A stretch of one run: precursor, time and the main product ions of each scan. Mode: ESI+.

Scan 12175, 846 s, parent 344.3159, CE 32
80.9479 8
88.0760 6
202.8739 9
218.8687 6
255.2309 100
278.9403 10
283.2847 9
296.9509 23
297.7287 5
297.8773 7
314.9647 14
315.8824 5

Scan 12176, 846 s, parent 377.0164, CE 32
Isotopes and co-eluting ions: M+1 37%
80.9478 58
296.9559 45
349.4071 100

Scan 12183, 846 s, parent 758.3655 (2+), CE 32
291.8065 9
405.8719 14
435.9229 12
437.9168 15
439.9164 37
453.9203 14
584.9075 12
594.8948 9
596.8969 50
597.8992 12
598.8915 100
599.8937 40
612.9067 14
613.8972 14
755.8715 19
916.8331 10
917.8331 17
918.8333 12

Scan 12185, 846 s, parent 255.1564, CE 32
80.9480 11
84.9598 100
139.0729 13
146.9791 14
164.9893 20
168.9255 9
183.0002 12
190.9684 15
194.9999 28
196.9198 12
196.9568 16
208.9794 39
213.0099 48
222.9946 56
226.9851 35
231.0216 9
240.9405 9
240.9983 48

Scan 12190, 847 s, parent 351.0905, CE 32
84.9597 7
202.8733 33
216.8926 5
218.8687 33
219.8790 5
220.8844 33
230.8717 5
234.9020 4
258.8643 6
274.9800 9
304.9447 33
322.9559 44
351.0914 100

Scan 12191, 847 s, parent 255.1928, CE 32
80.9476 14
84.9598 100
139.0730 19
146.9790 14
164.9878 24
182.9987 12
186.9351 11
190.9699 15
194.9998 27
196.9194 9
196.9565 21
208.9783 40
213.0098 54
222.9946 60
226.9845 28
240.9399 12
241.0044 37
255.1958 80

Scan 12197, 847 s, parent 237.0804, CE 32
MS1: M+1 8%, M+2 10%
51.9403 8
73.0470 13
84.9596 15
99.0802 28
135.9687 7
149.0599 13
170.2033 8
179.9152 13
179.9655 8
180.9250 11
180.9596 11
195.9127 14
197.9285 20
205.9895 17
208.0706 18
223.9495 15
224.0648 100
224.9625 11

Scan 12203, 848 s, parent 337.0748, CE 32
139.0731 5
190.8727 5
195.0994 100
195.1385 8
202.8733 18
208.8836 8
209.1177 6
218.8681 35
220.8837 21
258.8617 6
290.9604 12
308.8952 8
308.9684 14
322.9173 6

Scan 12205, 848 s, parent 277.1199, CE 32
55.9348 6
57.0704 11
72.9371 14
80.9475 4
84.9596 13
179.1066 15
190.8749 9
206.8686 7
208.8834 23
218.8681 5
224.8790 4
230.9196 7
235.1693 100
235.2231 4
236.8797 6
248.8546 5
248.9311 8
262.9312 8

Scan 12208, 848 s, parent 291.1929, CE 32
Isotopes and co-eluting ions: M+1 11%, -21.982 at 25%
84.9375 2
84.9600 2
102.9496 2
176.0815 2
201.8666 2
202.8748 3
203.8803 2
208.8842 4
218.8670 12
219.8757 2
220.8853 4
249.1858 7
259.1176 2
262.9337 1
263.0959 2
263.8317 2
276.9439 3
291.1959 100

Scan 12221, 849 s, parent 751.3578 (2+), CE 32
255.8319 13
291.8020 14
354.6493 14
397.9033 15
437.0978 14
439.9148 50
598.8901 100
599.9037 20
612.9019 16
757.8821 22
810.7580 16

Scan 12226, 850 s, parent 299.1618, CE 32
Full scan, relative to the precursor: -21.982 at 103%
80.9474 34
84.9604 57
253.8493 44
254.8622 36
255.8608 62
270.8172 77
282.2805 87
283.0460 51
285.0297 100
285.8601 50

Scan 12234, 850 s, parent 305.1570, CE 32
51.9402 7
67.9351 11
84.9376 4
84.9593 5
201.8667 15
202.8731 33
203.8805 9
216.8869 5
218.8685 43
219.8750 11
220.8839 50
230.8676 4
234.9001 9
242.9039 4
258.8460 5
276.8517 9
290.9626 13
305.1580 100

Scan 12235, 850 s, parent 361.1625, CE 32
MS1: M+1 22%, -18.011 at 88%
80.9483 28
119.0853 100
145.1868 31
208.7558 29
298.3119 32
343.2199 53

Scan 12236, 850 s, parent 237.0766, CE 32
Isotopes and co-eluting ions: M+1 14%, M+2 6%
73.0471 9
84.9593 12
99.0801 29
107.0520 11
149.0594 15
179.9145 10
180.9250 10
180.9602 9
196.9204 11
197.9270 16
205.9884 23
208.0698 16
223.9435 11
223.9955 11
224.0112 11
224.0637 100
224.9604 15

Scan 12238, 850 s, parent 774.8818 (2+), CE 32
435.9162 14
437.9197 22
439.9137 56
440.9141 18
584.9062 24
585.9163 14
596.8925 25
598.8898 100
599.8948 50
600.8888 14
612.8907 22
613.8958 14
757.8787 36
758.8466 32
759.8624 15
916.8332 20
917.8331 26
918.8212 16

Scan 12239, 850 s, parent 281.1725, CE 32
57.0706 70
80.9478 56
83.0852 65
84.9599 87
95.0854 74
98.0523 43
123.1176 46
129.8849 45
165.0915 100
180.8892 70
208.8862 75
226.8923 78
231.8081 39
249.1847 52
267.0057 51

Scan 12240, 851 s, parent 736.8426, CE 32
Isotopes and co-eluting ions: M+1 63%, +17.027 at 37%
56.1167 55
80.9479 100
212.9386 62
439.9132 97

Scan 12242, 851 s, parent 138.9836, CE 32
54.5814 93
103.7757 100

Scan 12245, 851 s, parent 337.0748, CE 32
84.9595 3
195.1002 3
201.8642 3
202.8730 9
208.8832 5
209.1153 5
218.8674 20
219.8756 2
220.8839 11
230.8683 3
234.9013 3
258.8617 5
290.9652 8
308.8982 4
308.9709 8
322.9248 4
323.1198 2
337.0778 100

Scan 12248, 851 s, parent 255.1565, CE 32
80.9474 10
84.9597 100
139.0729 15
146.9785 11
164.9883 20
168.9253 8
176.9885 9
182.9999 10
190.9670 14
195.0000 24
196.9568 20
208.9785 42
213.0103 44
222.9945 50
226.9843 27
231.0231 13
240.9389 12
241.0051 43

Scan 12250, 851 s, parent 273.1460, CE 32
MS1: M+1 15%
51.9404 4
67.9348 5
81.0315 6
185.0574 100
201.8671 5
202.8737 6
203.0662 6
203.8814 4
212.9725 3
218.8679 11
219.8762 7
220.8838 16

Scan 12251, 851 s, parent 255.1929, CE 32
80.9479 3
84.9598 16
139.0730 2
146.9791 2
164.9893 3
168.9259 1
176.9912 2
183.0002 2
190.9693 3
194.9997 5
196.9570 3
208.9791 7
213.0097 9
222.9944 10
226.9839 6
240.9394 2
241.0051 8
255.1937 100

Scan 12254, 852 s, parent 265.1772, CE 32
57.0700 27
72.9374 32
84.9596 47
96.9379 27
146.9747 66
190.9883 35
202.9843 61
206.8690 42
208.8832 63
218.9161 30
220.9495 33
220.9958 98
227.9511 100
232.9371 29
232.9945 48
236.9574 52
237.9119 35
251.0072 49

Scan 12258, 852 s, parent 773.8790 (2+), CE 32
405.8733 11
437.9226 13
439.9153 45
453.9206 11
584.9100 24
594.8950 10
596.8983 23
598.8925 100
599.8912 31
612.8853 19
626.8899 9
743.8795 11
757.8600 35
758.8654 17
771.8666 11
916.8528 28
917.8150 18
918.8295 14

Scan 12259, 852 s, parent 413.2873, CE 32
80.9480 19
91.0530 17
189.0153 23
301.1406 100
381.2969 24

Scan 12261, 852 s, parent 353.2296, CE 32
80.9480 8
113.0491 5
220.8720 6
222.8816 5
353.2326 100

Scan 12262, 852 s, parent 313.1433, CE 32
71.0853 4
80.9481 8
81.0697 4
91.0543 41
109.1014 4
149.0238 22
202.8750 6
220.8830 7
265.0178 5
266.8704 5
277.0948 6
278.9421 5
281.0511 23
283.0310 16
296.9549 12
297.0414 6
299.0624 100
300.0640 7

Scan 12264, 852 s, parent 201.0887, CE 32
56.9651 9
84.9597 26
90.9484 6
93.9357 6
99.0802 9
100.9910 15
106.9435 23
108.9593 35
115.0070 5
127.0064 5
134.9386 4
136.9542 27
154.9648 32
155.0381 37
159.0142 5
173.0486 100
183.0325 6
191.0586 16

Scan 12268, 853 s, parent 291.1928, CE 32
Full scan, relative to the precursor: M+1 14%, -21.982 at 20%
55.9349 2
72.9374 2
84.9606 2
99.9372 2
113.0184 1
176.0820 3
200.8634 2
202.8721 2
208.8850 4
218.8688 15
219.8750 3
220.8828 7
249.1839 8
259.1168 3
262.8293 3
263.0985 3
276.9486 4
291.1970 100

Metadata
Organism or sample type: Homo sapiens
MS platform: Thermo Q Exactive HF-X Orbitrap
Sample: material: seminal plasma; clinical group: normal semen quality; birth outcome: Not-live birth; seminal quality: NSQ; chromatography: Reversed phase; Acquity UPLC HSS T3 C18 (100 x 2.1mm, 1.8um)
Study: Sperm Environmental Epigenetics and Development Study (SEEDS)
